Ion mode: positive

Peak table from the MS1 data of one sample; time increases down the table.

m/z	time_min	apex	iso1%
478.432	17.06	2.7e1	-
429.314	17.06	1.7e1	-
870.767	17.06	1.6e1	-
672.624	17.06	7.1e1	-
539.523	17.06	4.6e1	-
498.884	17.06	4.6e1	-
659.615	17.06	4.0e1	-
1066.553	17.06	2.8e1	-
957.510	17.06	2.3e1	-
692.677	17.07	4.6e1	-
496.475	17.07	3.9e1	-
716.680	17.07	3.8e1	-
514.526	17.07	2.8e1	-
701.671	17.07	2.8e1	-
605.889	17.07	2.3e1	-
683.615	17.07	2.2e1	-
444.330	17.07	1.6e1	-
565.540	17.08	5.8e1	-
718.706	17.08	3.9e1	-
547.487	17.08	3.7e1	-
679.671	17.08	3.5e1	-
598.624	17.08	2.7e1	-
647.607	17.09	6.3e1	-
146.977	17.09	4.2e1	-
687.636	17.09	3.3e1	-
521.471	17.09	3.0e1	-
143.065	17.09	2.0e1	-
895.470	17.09	2.0e1	-
490.419	17.09	1.8e1	-
611.618	17.10	5.6e1	-
621.602	17.10	5.5e1	-
623.618	17.10	5.2e1	-
553.538	17.10	4.8e1	-
558.481	17.10	4.5e1	-
661.624	17.10	4.0e1	-
626.547	17.10	3.8e1	-
726.675	17.10	3.4e1	-
480.434	17.10	3.1e1	-
653.660	17.10	2.9e1	-
935.511	17.10	2.9e1	-
519.442	17.10	2.8e1	-
505.440	17.10	2.3e1	-
326.872	17.10	2.3e1	-
708.498	17.10	1.6e1	-
569.569	17.11	4.8e1	-
670.605	17.11	4.3e1	-
827.393	17.11	2.2e1	-
557.572	17.11	2.0e1	-
921.436	17.11	1.8e1	-
688.655	17.12	5.5e1	-
546.491	17.12	5.2e1	-
684.621	17.12	3.9e1	-
673.866	17.12	2.6e1	-
495.466	17.12	2.0e1	-
217.095	17.12	1.4e1	-
702.666	17.12	5.1e1	-
520.480	17.12	5.0e1	-
675.641	17.12	4.1e1	-
615.556	17.12	3.8e1	-
573.493	17.12	3.6e1	-
731.713	17.12	1.6e1	-
462.841	17.12	1.3e1	-
469.917	17.13	4.0e1	-
393.288	17.13	3.8e1	-
629.569	17.13	3.2e1	-
715.658	17.13	2.3e1	-
499.488	17.13	1.8e1	-
686.641	17.14	6.1e1	48
690.678	17.14	6.1e1	-
704.688	17.14	5.3e1	-
600.541	17.14	5.2e1	-
584.590	17.14	4.1e1	-
521.459	17.14	2.5e1	-
464.403	17.14	2.1e1	-
468.441	17.14	2.0e1	-
621.594	17.15	6.5e1	-
512.506	17.15	5.7e1	-
633.611	17.15	5.7e1	-
702.840	17.15	5.2e1	-
583.579	17.15	5.2e1	-
565.544	17.15	5.1e1	-
634.853	17.15	4.7e1	-
734.767	17.15	3.9e1	-
484.483	17.15	2.4e1	-
906.813	17.15	2.3e1	-
526.521	17.16	6.6e1	-
510.493	17.16	6.6e1	-
603.541	17.16	5.6e1	-
551.521	17.16	5.4e1	-
728.696	17.16	3.7e1	-
802.769	17.16	3.2e1	-
894.465	17.16	3.0e1	-
480.442	17.16	3.0e1	-
575.390	17.16	3.0e1	-
504.446	17.16	3.0e1	-
961.550	17.17	6.7e1	-
522.494	17.17	6.4e1	-
595.588	17.17	5.9e1	-
586.519	17.17	5.2e1	-
656.591	17.17	4.8e1	-
853.435	17.17	3.6e1	-
587.512	17.17	3.6e1	-
870.744	17.17	2.3e1	-
974.809	17.17	1.9e1	-
327.253	17.17	1.5e1	-
763.485	17.17	1.4e1	-
637.621	17.17	5.9e1	-
534.490	17.17	5.8e1	-
678.663	17.17	5.7e1	-
510.484	17.17	5.7e1	-
572.508	17.17	5.5e1	-
649.639	17.17	5.1e1	-
645.595	17.17	4.3e1	-
528.535	17.17	3.8e1	-
129.986	17.17	3.8e1	-
653.670	17.17	2.8e1	-
103.954	17.17	2.8e1	-
570.574	17.18	4.5e1	-
732.729	17.18	2.8e1	-
492.445	17.18	2.6e1	-
470.468	17.18	1.9e1	-
593.567	17.19	6.8e1	-
406.326	17.19	4.6e1	-
802.784	17.19	3.6e1	-
609.595	17.20	6.8e1	-
623.616	17.20	6.5e1	-
628.558	17.20	5.9e1	-
619.579	17.20	5.9e1	-
441.294	17.20	5.8e1	-
577.539	17.20	5.1e1	-
520.477	17.20	5.0e1	-
546.484	17.20	4.8e1	-
659.619	17.20	4.8e1	-
700.646	17.20	4.3e1	-
523.487	17.20	4.1e1	-
506.461	17.20	3.9e1	-
754.684	17.20	1.7e1	-
579.556	17.21	6.6e1	-
605.568	17.21	6.5e1	-
566.872	17.21	6.2e1	-
586.529	17.21	4.8e1	-
558.480	17.21	4.7e1	-
663.639	17.21	4.4e1	-
494.458	17.21	4.4e1	-
535.483	17.21	4.0e1	-
714.672	17.21	3.5e1	-
657.600	17.21	3.3e1	-
143.067	17.21	1.9e1	-
658.606	17.22	6.0e1	-
563.519	17.22	4.7e1	-
561.507	17.22	4.3e1	-
146.978	17.22	4.2e1	-
530.829	17.22	2.4e1	-
681.677	17.22	2.4e1	-
695.714	17.22	2.0e1	-
691.685	17.23	3.0e1	-
327.236	17.23	1.7e1	-
565.531	17.23	5.4e1	-
647.618	17.23	5.1e1	-
511.486	17.23	2.9e1	-
690.669	17.24	6.0e1	-
584.587	17.24	3.9e1	-
665.645	17.24	3.8e1	-
452.405	17.24	1.9e1	-
678.674	17.25	5.8e1	-
496.472	17.25	4.6e1	39
736.536	17.25	4.4e1	-
629.552	17.25	4.3e1	-
1084.761	17.25	3.9e1	-
677.677	17.25	3.8e1	-
721.498	17.25	2.6e1	-
787.800	17.25	1.6e1	-
638.640	17.26	7.0e1	-
554.554	17.26	7.0e1	-
531.386	17.26	6.2e1	-
770.824	17.26	5.0e1	-
734.754	17.26	4.7e1	-
777.509	17.26	4.2e1	-
498.495	17.26	4.2e1	38
639.652	17.26	3.2e1	-
605.886	17.26	3.1e1	-
933.505	17.26	2.9e1	-
493.449	17.26	2.2e1	-
243.937	17.26	2.0e1	-
357.253	17.26	1.6e1	-
621.600	17.27	6.3e1	-
1083.777	17.27	4.1e1	-
659.604	17.27	3.6e1	-
778.527	17.27	3.2e1	-
722.507	17.27	3.0e1	-
699.635	17.27	1.8e1	-
723.496	17.27	1.7e1	-
595.590	17.28	5.8e1	-
1348.868	17.28	5.3e1	54
487.350	17.28	5.2e1	-
675.651	17.28	3.2e1	-
519.453	17.28	2.5e1	-
651.859	17.28	2.0e1	-
706.472	17.28	1.6e1	-
609.604	17.28	6.3e1	-
443.329	17.28	5.7e1	-
702.851	17.28	5.3e1	19
684.633	17.28	4.4e1	-
702.672	17.28	4.3e1	-
525.508	17.28	3.7e1	-
758.731	17.28	2.4e1	-
699.653	17.28	2.2e1	-
637.633	17.29	5.1e1	-
643.585	17.29	3.5e1	-
657.587	17.29	3.4e1	-
733.720	17.29	1.5e1	-
631.586	17.30	4.6e1	-
870.755	17.30	2.8e1	-
1110.780	17.30	2.1e1	-
1042.760	17.30	1.9e1	-
688.640	17.31	5.8e1	-
510.493	17.31	5.7e1	-
687.643	17.31	4.1e1	-
601.533	17.31	3.8e1	-
714.667	17.31	3.6e1	-
647.398	17.31	2.9e1	-
385.272	17.31	2.2e1	-
740.691	17.31	2.0e1	-
107.967	17.31	1.6e1	-
486.497	17.31	1.5e1	-
546.490	17.32	5.9e1	-
537.501	17.32	4.3e1	-
659.617	17.32	4.2e1	-
689.660	17.32	3.1e1	-
732.713	17.32	3.0e1	-
492.426	17.32	2.5e1	-
628.566	17.33	5.7e1	-
702.841	17.33	5.6e1	-
611.612	17.33	4.4e1	-
1084.753	17.33	2.3e1	-
507.461	17.33	2.2e1	-
423.317	17.33	1.7e1	-
666.661	17.34	5.2e1	-
680.674	17.34	5.1e1	-
705.688	17.34	2.6e1	-
603.548	17.34	4.5e1	-
684.619	17.34	4.3e1	-
663.646	17.34	4.1e1	-
694.719	17.34	3.2e1	-
688.651	17.35	6.5e1	-
595.576	17.35	6.0e1	-
702.672	17.35	5.0e1	-
692.676	17.35	4.6e1	-
569.571	17.35	4.0e1	-
724.689	17.35	2.8e1	-
378.331	17.35	1.6e1	-
658.619	17.36	5.9e1	-
572.508	17.36	4.4e1	-
698.646	17.36	3.1e1	-
480.445	17.36	2.4e1	-
497.488	17.36	2.3e1	-
504.450	17.36	2.0e1	-
703.699	17.36	1.9e1	-
637.625	17.37	6.1e1	-
508.477	17.37	5.8e1	-
642.579	17.37	5.7e1	-
633.600	17.37	5.7e1	-
413.262	17.37	4.9e1	-
570.573	17.37	4.3e1	-
677.659	17.37	4.3e1	-
547.493	17.37	2.7e1	-
685.623	17.37	2.0e1	-
685.181	17.37	1.7e1	-
369.294	17.37	1.4e1	-
649.634	17.38	6.9e1	-
566.878	17.38	6.5e1	-
512.513	17.38	5.6e1	-
704.684	17.38	4.2e1	-
544.476	17.38	3.0e1	-
407.326	17.38	2.1e1	-
515.876	17.38	1.7e1	-
616.558	17.39	6.8e1	-
634.864	17.39	6.4e1	-
672.627	17.39	6.1e1	-
583.574	17.39	4.6e1	-
647.612	17.39	4.5e1	-
700.658	17.39	4.4e1	-
469.925	17.39	4.3e1	-
838.822	17.39	4.2e1	-
906.817	17.39	3.5e1	-
626.535	17.39	3.4e1	-
545.466	17.39	3.2e1	-
605.881	17.39	3.1e1	-
103.959	17.39	1.9e1	-
526.523	17.39	7.0e1	-
522.494	17.39	6.4e1	-
549.500	17.39	5.4e1	-
586.520	17.39	4.8e1	-
584.600	17.39	4.6e1	-
406.325	17.39	4.3e1	-
490.420	17.39	2.4e1	-
243.935	17.39	1.9e1	-
600.535	17.40	6.3e1	-
631.569	17.40	3.7e1	-
712.657	17.40	3.6e1	-
653.660	17.40	3.5e1	-
511.490	17.40	2.8e1	-
1074.705	17.40	2.2e1	-
327.238	17.40	1.4e1	-
534.488	17.41	6.3e1	-
770.821	17.41	6.1e1	-
682.617	17.41	3.5e1	-
673.645	17.41	3.3e1	-
492.445	17.41	3.1e1	-
530.457	17.41	2.6e1	-
571.608	17.41	1.7e1	-
482.458	17.42	3.6e1	-
612.626	17.42	3.0e1	-
710.644	17.42	2.5e1	-
464.413	17.42	2.1e1	-
517.426	17.42	2.1e1	-
560.506	17.43	6.6e1	-
498.888	17.43	6.0e1	-
527.519	17.43	3.2e1	-
679.676	17.43	2.9e1	-
741.857	17.43	2.6e1	-
627.522	17.43	2.3e1	-
635.612	17.44	6.2e1	-
537.512	17.44	4.4e1	-
506.460	17.44	4.1e1	-
103.952	17.44	3.1e1	-
974.806	17.44	2.7e1	-
500.508	17.44	2.3e1	-
478.428	17.44	1.9e1	-
557.553	17.44	1.8e1	-
567.554	17.45	5.9e1	-
565.530	17.45	5.4e1	-
633.590	17.45	5.4e1	-
512.507	17.45	5.2e1	-
651.649	17.45	4.2e1	-
704.682	17.45	4.7e1	-
661.636	17.45	4.7e1	-
572.493	17.45	3.9e1	-
716.702	17.45	3.8e1	-
326.874	17.45	1.3e1	-
621.592	17.46	7.0e1	-
678.659	17.46	6.9e1	-
616.572	17.46	6.9e1	-
714.669	17.46	3.4e1	-
496.484	17.46	3.3e1	-
718.694	17.46	2.9e1	-
711.639	17.46	2.6e1	-
466.418	17.46	2.2e1	-
698.233	17.46	1.5e1	-
551.521	17.47	5.6e1	-
520.478	17.47	5.3e1	-
146.981	17.47	3.5e1	-
764.519	17.47	3.3e1	-
755.383	17.47	2.3e1	-
497.464	17.47	2.1e1	-
746.727	17.47	2.1e1	-
759.375	17.48	4.8e1	-
1069.442	17.48	4.2e1	-
629.567	17.48	3.5e1	-
494.457	17.48	3.5e1	-
577.538	17.49	5.3e1	-
591.558	17.49	5.2e1	-
694.481	17.49	4.5e1	-
589.524	17.49	3.8e1	-
748.428	17.49	3.2e1	-
685.632	17.49	2.4e1	-
651.633	17.50	4.2e1	-
498.487	17.50	4.2e1	-
413.268	17.50	4.1e1	-
523.486	17.50	3.9e1	-
487.354	17.50	3.8e1	-
626.643	17.50	2.9e1	-
693.691	17.50	2.2e1	-
690.675	17.50	6.5e1	-
609.609	17.50	5.4e1	-
615.533	17.50	4.6e1	-
675.649	17.50	4.6e1	-
556.568	17.50	3.7e1	-
870.770	17.50	1.8e1	-
143.064	17.50	1.8e1	-
614.548	17.51	5.6e1	-
603.538	17.51	5.1e1	-
959.547	17.51	3.0e1	-
313.235	17.51	2.1e1	-
572.503	17.52	4.5e1	-
625.637	17.52	3.8e1	-
691.665	17.52	3.5e1	-
698.647	17.52	3.3e1	-
537.908	17.52	3.0e1	-
673.860	17.52	2.5e1	-
744.734	17.52	2.4e1	-
510.490	17.53	5.8e1	47
692.684	17.53	5.5e1	-
619.576	17.53	5.1e1	-
506.450	17.53	3.3e1	-
742.699	17.53	3.0e1	-
509.481	17.53	2.5e1	-
495.468	17.53	1.3e1	-
702.677	17.54	4.6e1	-
557.449	17.54	4.0e1	-
